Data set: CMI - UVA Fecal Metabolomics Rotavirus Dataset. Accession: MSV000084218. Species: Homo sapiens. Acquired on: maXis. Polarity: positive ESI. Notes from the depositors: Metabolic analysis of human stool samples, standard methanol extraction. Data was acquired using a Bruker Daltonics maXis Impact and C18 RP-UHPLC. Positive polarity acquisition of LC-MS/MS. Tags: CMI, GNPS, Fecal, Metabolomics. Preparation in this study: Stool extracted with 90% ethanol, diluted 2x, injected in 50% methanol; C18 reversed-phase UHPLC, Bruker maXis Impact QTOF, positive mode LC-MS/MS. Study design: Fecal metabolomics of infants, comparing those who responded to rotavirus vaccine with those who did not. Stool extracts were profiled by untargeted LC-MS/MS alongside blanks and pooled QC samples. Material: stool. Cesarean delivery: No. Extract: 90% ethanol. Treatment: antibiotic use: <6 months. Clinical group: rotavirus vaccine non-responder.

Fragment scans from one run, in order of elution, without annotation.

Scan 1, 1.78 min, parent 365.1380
84.0462:90 84.9600:81 86.0026:74 146.9738:63 155.0408:74 160.9898:63 168.0671:90 169.9434:86 176.9424:106 195.1106:104 234.8476:61 239.2390:65 245.0036:79 247.0516:74 279.1743:59 288.0604:88 294.9374:72 298.8575:59 307.0689:70 311.1613:56 329.1794:99 365.1334:1000

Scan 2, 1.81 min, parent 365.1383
116.0704:53 122.0613:53 150.9030:80 226.1541:45 233.0665:42 237.0878:43 244.9385:40 265.1013:43 265.1489:48 273.0897:59 275.0240:50 275.8745:46 293.0893:64 301.1499:40 303.9552:46 327.0072:48 345.3346:77 351.1647:66 357.2305:54 362.1360:48 363.1095:42 365.1396:1000

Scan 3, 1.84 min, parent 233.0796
81.0331:36 84.9584:132 86.0975:37 105.0351:43 109.1030:36 113.9640:30 119.9647:104 121.9894:35 123.9821:33 134.9771:35 144.9572:147 144.9890:57 145.0177:56 155.1082:36 162.0123:50 162.9664:30 191.9722:43 193.0104:57 193.1859:38 197.1209:36 208.9734:67 233.0793:1000

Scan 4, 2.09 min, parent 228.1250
74.9740:84 83.0207:90 85.0637:111 99.0421:95 105.0344:478 106.0294:109 116.9066:130 123.0766:84 126.0586:122 131.0050:125 149.0601:1000 149.1945:90 150.0598:253 151.0409:109 159.9652:109 175.0747:117 180.0186:82 180.9965:82 197.0119:179 199.0158:95 204.0040:92 209.1597:101

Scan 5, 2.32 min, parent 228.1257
84.0431:85 86.9651:87 105.0328:490 116.0689:137 126.0286:69 126.0517:69 127.1113:71 137.0919:69 141.9839:66 149.0379:78 149.0597:1000 149.1306:62 159.9659:109 161.0108:69 163.0316:210 167.0277:61 179.0010:80 181.1025:81 183.0283:69 187.9838:61 204.0172:66 213.0846:71

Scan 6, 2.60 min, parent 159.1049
79.0529:47 81.0687:51 84.0799:139 95.0853:136 97.0636:534 98.0970:44 99.0798:47 141.0919:1000 142.0908:103 144.0827:101

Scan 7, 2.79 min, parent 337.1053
83.0866:59 84.0792:79 86.0957:59 91.0548:73 114.0706:77 120.0822:131 121.0667:102 128.0542:72 134.0597:55 144.1415:48 166.0858:55 169.1409:49 178.0544:50 181.1017:48 197.9906:57 203.1346:48 221.0929:60 222.1561:48 291.1396:55 318.1820:62 335.1956:85 337.1062:1000

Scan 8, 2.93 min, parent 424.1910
89.0592:76 105.0677:44 120.0830:54 121.0885:107 124.0735:188 133.0835:83 138.0943:68 162.0894:39 166.0863:43 167.0690:47 169.0762:40 177.1180:43 178.0842:46 180.1026:1000 181.1057:133 196.1173:48 271.2059:56 272.1168:46 303.1718:749 304.1703:101 422.1940:47 422.2235:42

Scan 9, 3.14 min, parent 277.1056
81.0562:41 85.0984:41 93.0520:64 105.0330:91 115.0764:49 116.0578:43 120.0803:82 135.0787:60 141.0962:51 142.8609:48 175.0289:55 175.1136:45 177.1264:49 195.1446:44 204.1374:86 221.1369:43 232.0790:51 232.1330:61 232.1720:44 233.0842:48 270.1648:50 277.1042:1000

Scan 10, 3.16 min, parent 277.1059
85.0660:71 105.0682:76 110.1041:71 116.0641:69 119.0874:85 126.0994:73 135.0617:73 146.0992:85 153.0372:94 157.1001:124 181.0433:76 185.1356:69 187.2066:67 195.9722:80 196.0972:87 206.0786:73 206.9396:69 215.1373:76 223.1545:87 233.1673:182 260.1985:126 277.1079:1000

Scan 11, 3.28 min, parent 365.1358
81.0676:73 111.0487:72 111.0799:67 125.0941:76 131.0824:102 133.0961:86 134.0979:72 137.0408:73 137.0961:79 139.1137:76 145.1018:136 157.0417:89 168.9482:85 183.0512:81 193.0812:72 238.1213:110 250.0909:69 310.2297:86 346.2504:78 363.1805:75 363.2217:157 365.1393:1000

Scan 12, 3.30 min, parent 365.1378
81.0328:108 93.0354:62 93.0715:127 95.0502:83 99.0435:62 102.0565:68 117.0597:89 120.0840:88 125.0995:74 126.0268:77 152.0358:69 165.0899:102 173.1316:71 204.1776:65 214.1309:62 234.1072:63 234.2013:71 296.1591:79 346.2071:63 363.1948:110 363.2176:116 365.1369:1000

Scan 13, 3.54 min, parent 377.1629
105.0333:69 160.9919:167 179.0029:179 191.0594:44 197.0127:142 197.0831:93 206.0911:49 215.0243:122 258.1023:1000 259.1015:52 295.0872:62 313.0940:45

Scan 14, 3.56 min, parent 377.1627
79.0565:30 105.0335:65 160.9897:91 179.0023:165 191.0611:34 197.0135:85 197.0837:95 206.0903:61 215.0233:69 258.1028:1000 295.0840:36

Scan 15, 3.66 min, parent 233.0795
81.0682:60 95.0882:60 97.1001:74 105.0339:125 120.0520:61 125.0946:148 132.9040:58 137.1010:52 140.0433:90 153.0171:61 155.1034:105 157.0453:61 157.1010:76 160.9922:76 163.9776:74 171.1364:97 199.1254:74 202.1354:67 217.1441:184 219.0522:70 221.0986:79 233.0817:1000

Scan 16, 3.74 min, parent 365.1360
84.0815:44 109.1035:44 159.0815:59 161.1078:44 167.1031:41 179.0023:46 189.1719:46 202.0325:50 204.0431:85 218.0980:48 228.9805:52 236.2099:42 256.2207:51 265.0725:53 301.0435:44 301.1211:44 309.1454:41 329.2445:44 341.1466:41 349.1861:58 363.2117:54 365.1380:1000

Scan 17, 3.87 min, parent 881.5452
133.1005:31 145.1019:37 159.1173:30 199.1485:39 213.1655:56 227.1800:33 245.1551:35 337.2546:50 355.2639:1000 356.2675:251 357.2798:129 373.2752:815 374.2783:173 391.2847:88 392.2863:34

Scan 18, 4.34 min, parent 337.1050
83.0850:13 117.0735:10 125.0879:9 145.0251:10 149.0614:19 157.0181:9 176.0704:33 179.0037:9 199.0671:16 202.0201:9 211.0102:9 211.1032:9 219.1330:9 222.0775:28 249.0646:9 272.8640:11 274.0606:12 303.1517:12 303.2271:11 321.2801:9 335.2210:136 337.1054:1000

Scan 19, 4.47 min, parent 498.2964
99.1152:33 119.0846:43 120.0801:64 121.0918:87 124.0747:339 134.0954:33 136.1132:56 138.0916:64 145.0331:35 149.1364:39 152.0721:132 180.1020:1000 181.1053:84 187.1488:48 192.1082:36 208.1353:265 209.1354:49 233.0728:37 303.1386:61 303.1710:397 304.1764:49 373.2184:82

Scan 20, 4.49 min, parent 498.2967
94.0663:32 117.0738:32 121.0873:88 124.0770:204 132.0793:37 138.0932:73 143.1543:42 150.1282:31 180.1024:1000 181.1086:129 183.1061:35 199.1593:34 208.1333:454 212.0699:37 233.1078:32 280.1333:31 303.1693:489 304.1723:117 344.2352:33 373.2110:86 409.1763:32 486.8277:35

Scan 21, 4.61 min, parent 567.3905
119.0846:46 120.0800:57 124.0765:187 134.0967:43 138.0910:87 162.0934:46 162.1293:59 180.1026:1000 181.1054:86 184.1011:44 218.1921:120 221.1665:90 222.1711:37 277.2303:514 278.2380:65 282.2760:34 303.1714:751 304.1726:120 376.6931:33 442.3137:287 443.3119:43 467.2615:33

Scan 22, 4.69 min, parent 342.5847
77.0382:38 81.0334:77 105.0337:1000 106.0367:66 149.0600:578 150.0630:63 163.0760:89 212.9861:34 239.0014:49 265.0148:74 267.0153:44 283.0271:304 287.0271:34

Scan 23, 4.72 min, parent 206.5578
78.0407:60 81.0327:152 93.0009:51 95.0500:89 105.0348:1000 105.9278:52 117.0026:52 123.0853:58 123.1186:54 132.0893:54 133.0996:43 137.1126:69 147.9854:37 148.9744:49 149.0610:38 150.0731:55 160.9898:188 163.1026:57 173.1318:64 179.0102:150 180.0009:40 197.0176:184

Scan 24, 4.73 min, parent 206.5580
105.0331:1000 106.0372:102 160.9974:59 179.0026:76 197.0181:33

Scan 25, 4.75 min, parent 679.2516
105.0338:43 149.0589:43 171.1020:41 179.0049:47 197.0117:41 239.0057:36 241.1455:50 337.1072:653 338.1071:94 357.0127:37 359.1280:42 365.1364:1000 366.1374:235 367.1412:61 373.2442:42 451.0385:85 516.3170:44 552.2134:37 566.2925:38 611.2549:41 619.2177:145 637.2270:46

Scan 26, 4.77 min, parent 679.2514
107.0877:55 123.0425:51 197.0163:59 203.1144:35 223.1293:32 228.9665:38 235.0866:33 289.0163:33 337.1070:779 338.1108:125 363.2383:34 365.1382:1000 365.2343:51 366.1423:280 367.1392:42 370.6693:33 371.0788:33 389.0877:47 619.1837:34 619.2215:45 620.2276:51 635.2316:36

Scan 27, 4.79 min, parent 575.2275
81.0334:53 81.0677:45 149.0580:47 150.0732:52 159.1221:58 161.1354:50 163.1104:54 176.1439:45 205.1539:47 261.1076:314 289.1466:46 336.9778:54 337.1078:1000 338.1046:182 349.2396:65 376.2442:46 388.0309:51 399.2580:65 437.2622:75 451.1757:57 478.3132:50 573.3246:63

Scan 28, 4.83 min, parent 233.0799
89.0098:106 93.0718:148 100.9941:125 101.0585:129 105.0334:440 130.0495:93 130.0646:90 148.9383:71 149.0098:125 166.9840:103 175.0323:183 194.9764:109 197.0098:119 199.0690:103 210.1194:106 218.1610:109 223.0452:106 225.0406:109 233.0818:1000

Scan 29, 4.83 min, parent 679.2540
95.0852:67 111.0908:57 138.0536:50 163.0592:58 165.0892:55 187.1535:53 189.1642:67 205.0806:56 246.9771:64 263.2361:170 282.3467:55 287.1751:55 308.2297:61 337.1046:491 338.1093:238 364.9620:57 365.1371:1000 365.1969:71 366.1411:225 468.1980:61 619.2220:74 661.3397:76

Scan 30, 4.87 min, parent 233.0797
84.9607:43 89.0732:75 99.0465:43 105.0332:87 112.9967:78 130.9968:43 134.9619:53 150.9032:62 152.9839:80 158.0571:85 168.9460:46 177.0516:69 178.1245:55 185.0490:43 186.1099:77 192.1031:69 199.1384:71 208.9987:44 210.0192:59 211.0015:87 221.1476:85 233.0811:1000

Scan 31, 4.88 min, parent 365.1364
79.0494:56 81.0694:55 95.0865:68 119.0483:53 125.0565:81 129.0226:55 136.0762:93 136.9289:53 161.1332:68 165.0576:56 166.0743:60 181.0415:55 184.0526:87 185.1318:68 211.1818:60 241.0570:55 247.2067:71 265.2596:56 282.0963:58 329.2114:76 363.2514:127 365.1393:1000

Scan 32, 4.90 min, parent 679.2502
95.0843:60 104.1116:69 111.0729:62 133.0833:63 195.0989:65 200.9811:63 221.1459:69 225.1398:60 258.1277:59 267.0551:94 283.1570:66 337.1039:783 338.1131:86 361.2331:111 365.1370:1000 366.1431:330 410.6930:84 411.2238:72 445.7956:75 471.1364:81 514.2261:70 536.2472:65

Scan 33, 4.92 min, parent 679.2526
93.0714:55 113.1308:47 141.0911:51 145.0320:62 158.9677:63 192.0786:82 198.0594:53 261.9621:61 277.0954:58 287.2066:69 337.1060:667 338.1123:146 339.1155:75 353.0812:86 365.1383:1000 365.2245:87 366.0558:67 366.1444:109 369.1814:49 441.3292:53 529.3130:62 581.2756:63

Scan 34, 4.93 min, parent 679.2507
133.0878:86 160.9958:99 171.1101:62 177.0605:59 195.0992:62 201.0766:63 214.0402:57 252.9530:57 304.0732:58 327.2258:58 337.0640:78 337.1086:661 338.0988:86 338.1245:64 365.1351:1000 365.2237:57 366.1454:228 369.1946:75 446.9414:58 473.2356:59 605.1533:59 676.4169:83

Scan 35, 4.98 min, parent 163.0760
96.9940:133 98.1036:125 100.9916:140 105.0343:821 106.0380:233 107.0529:158 119.0486:384 129.0696:115 143.9966:115 149.0477:86 163.0791:1000

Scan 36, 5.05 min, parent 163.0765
105.0342:1000 106.0363:81 119.0491:185 135.0825:62 163.0776:988

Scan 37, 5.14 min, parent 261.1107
95.0833:143 105.0324:52 109.1001:114 110.1016:44 125.0606:48 151.1080:77 160.9627:50 164.9408:64 165.1668:129 179.0072:44 183.1724:160 184.1789:67 187.0274:52 189.1694:54 197.0150:39 198.1096:73 203.0596:58 211.1420:69 215.1800:50 239.0420:46 248.1078:69 261.1134:1000

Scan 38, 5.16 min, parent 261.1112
95.0846:46 135.1162:54 157.0114:42 159.1006:29 160.9872:93 165.1656:83 169.0900:128 183.1701:101 196.0036:61 223.0412:62 244.1125:40 247.0866:79 247.8042:62 261.1124:1000

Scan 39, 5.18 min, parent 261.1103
81.9594:192 95.0858:149 97.0319:166 99.9156:106 105.0356:179 109.1005:170 148.0412:208 149.0111:98 156.1038:132 157.0192:145 179.0002:132 183.1757:400 195.0310:89 204.8994:106 215.1076:166 228.1799:170 229.1773:187 244.0421:77 261.1118:1000

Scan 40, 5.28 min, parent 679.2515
337.1073:1000 338.1102:164 365.1370:602 366.1399:141

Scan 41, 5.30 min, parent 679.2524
134.9899:35 149.0607:43 180.1030:37 184.0508:32 337.1060:1000 337.1613:38 338.1077:330 339.1114:60 365.0909:32 365.1372:726 366.1035:49 366.1421:117 367.1496:83 676.3976:52

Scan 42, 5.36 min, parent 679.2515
337.1064:450 338.1108:99 365.1385:1000 366.1413:182

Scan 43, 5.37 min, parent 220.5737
77.0378:73 81.0317:70 105.0327:1000 110.0971:42 121.0005:37 135.9850:38 143.0017:40 147.9849:123 150.0485:44 160.9901:113 161.0944:153 163.0088:38 163.0728:135 165.9944:40 179.0016:94 180.0075:78 193.9845:41 197.0150:179 209.0649:143 210.0022:42 215.0224:137 216.0290:40

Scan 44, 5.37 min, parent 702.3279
105.0335:131 163.0759:703 164.0795:68 343.1570:49 365.1372:1000 366.1397:59

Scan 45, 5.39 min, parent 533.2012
105.0334:417 106.0370:40 160.9914:91 163.0764:313 164.0806:35 179.0024:73 197.0123:86 215.0234:56 301.1091:158 362.1281:1000 363.1315:138 399.1130:42 503.1400:117 504.1423:55 521.1514:51

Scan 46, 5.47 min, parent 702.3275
105.0333:112 163.0760:1000 164.0796:110 343.1558:96 365.1375:929 366.1406:57

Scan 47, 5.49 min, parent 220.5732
77.0380:169 81.0353:67 89.0252:79 105.0328:1000 106.0364:212 109.1019:57 131.0104:79 135.1219:66 151.0278:64 160.9921:221 161.9976:57 163.0752:209 164.0788:67 165.0084:64 165.9927:76 179.0003:280 188.0403:67 197.0155:202 200.9821:78 209.0660:74 214.9932:67 215.0238:166

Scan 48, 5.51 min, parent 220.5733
77.0363:82 82.9796:102 97.1030:105 105.0338:1000 106.0343:87 108.9692:85 111.0813:90 121.0305:112 132.9733:115 151.0089:100 151.1494:90 160.9865:90 163.0781:209 165.9924:85 178.9957:135 196.9321:107 197.0144:234 207.0327:90 215.0211:257 215.0566:85 216.0330:217 219.0153:90

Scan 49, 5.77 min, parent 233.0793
105.0335:254 128.9881:96 133.9401:99 137.0787:91 140.9489:78 150.0121:88 150.9519:75 163.0822:99 180.9787:80 181.0377:91 201.0995:120 210.9713:83 226.0432:123 233.0791:1000

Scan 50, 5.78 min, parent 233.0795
105.0351:175 106.0326:119 110.0338:119 121.9440:137 132.0807:102 133.9323:119 146.0590:140 146.1040:154 155.0216:158 160.9919:130 167.9631:140 172.0512:102 173.0918:133 179.1073:133 181.0919:102 182.9555:88 190.9736:109 200.0964:151 214.0846:98 215.0235:84 231.0702:102 233.0803:1000

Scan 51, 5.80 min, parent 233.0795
79.0553:126 95.0876:74 105.0336:95 117.9606:95 124.9926:95 126.0238:86 136.0603:79 141.0223:109 147.9837:84 149.1320:81 171.0276:161 179.1171:95 189.0449:216 191.9729:102 193.0517:88 195.0722:146 199.0717:72 209.0905:81 213.0773:77 217.1581:135 227.1292:84 233.0772:1000

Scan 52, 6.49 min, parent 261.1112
80.9465:94 81.0331:118 81.0713:114 86.0954:114 91.0558:157 95.0890:102 97.0991:133 113.0971:47 120.0815:149 139.1100:102 140.9229:125 146.0597:114 151.1114:200 167.8612:94 168.0905:78 178.1592:98 243.8858:212 259.0239:149 261.1108:1000

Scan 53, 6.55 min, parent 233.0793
97.1014:107 149.9380:88 150.9700:113 158.9855:132 167.9655:101 169.0268:76 173.1420:107 176.9774:154 190.0020:107 215.0192:120 233.0795:1000

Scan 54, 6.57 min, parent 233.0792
95.0849:161 99.9879:118 133.9892:125 139.0061:133 146.9615:102 146.9954:110 153.9298:86 155.9436:149 191.0851:86 230.8786:51 233.0795:1000

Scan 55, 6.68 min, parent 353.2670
95.0159:111 105.0331:114 113.0751:107 120.0258:138 147.0865:114 160.0631:128 179.0664:124 179.1404:114 192.0084:101 230.8769:107 239.0729:97 247.1219:138 258.7449:101 303.0951:144 306.2462:111 313.2862:144 329.8635:104 331.1966:101 349.3164:138 351.2207:208 351.2619:107 353.2692:1000

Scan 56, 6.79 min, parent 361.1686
79.0193:176 91.0526:281 95.0505:136 105.0343:1000 116.9866:315 122.9747:129 131.0910:142 142.9767:173 148.9868:132 163.0742:790 167.9762:190 179.0186:186 187.0070:146 189.0062:251 197.0849:153 201.0264:169 203.0372:169 209.0097:173 223.0278:224 237.0464:176 239.0272:176 252.0801:132

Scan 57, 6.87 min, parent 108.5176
77.9986:546 84.0022:351 87.0033:402 88.0072:443 96.0092:340 97.0069:464 105.0152:464 106.0162:1000

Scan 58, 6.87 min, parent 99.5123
78.9971:81 87.8865:116 88.0037:807 88.9994:191 93.0000:105 96.9320:94 97.0113:1000 97.9549:75 98.0075:336

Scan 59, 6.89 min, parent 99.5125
78.9970:66 79.0136:84 79.9951:233 83.9964:178 84.9489:139 86.9407:143 88.0035:143 89.0020:216 97.0097:1000 98.0037:258

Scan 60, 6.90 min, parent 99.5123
88.0043:482 90.0027:148 96.9233:53 97.0098:1000 97.0375:123

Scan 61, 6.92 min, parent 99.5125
78.9973:97 84.9507:82 88.0044:1000 89.0015:328 97.0097:290 98.0004:273

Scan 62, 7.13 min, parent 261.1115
98.9605:109 115.9623:144 174.9898:140 176.0027:125 202.8678:101 205.8601:82 217.9534:128 228.8992:93 230.8592:113 234.9072:160 235.8941:101 236.9047:136 238.8821:125 245.2072:167 254.9110:163 255.9064:89 259.1139:117 261.1102:1000

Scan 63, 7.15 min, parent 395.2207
98.9697:187 116.9726:306 126.9814:246 140.9845:225 154.9967:194 156.9838:184 157.0174:225 167.0388:306 170.9933:215 174.9903:479 176.9858:287 185.0139:237 187.0246:206 189.0072:579 191.0020:203 313.1688:196 315.1633:184 331.1767:938 333.1759:187 349.1898:558 367.1983:1000 368.1989:261
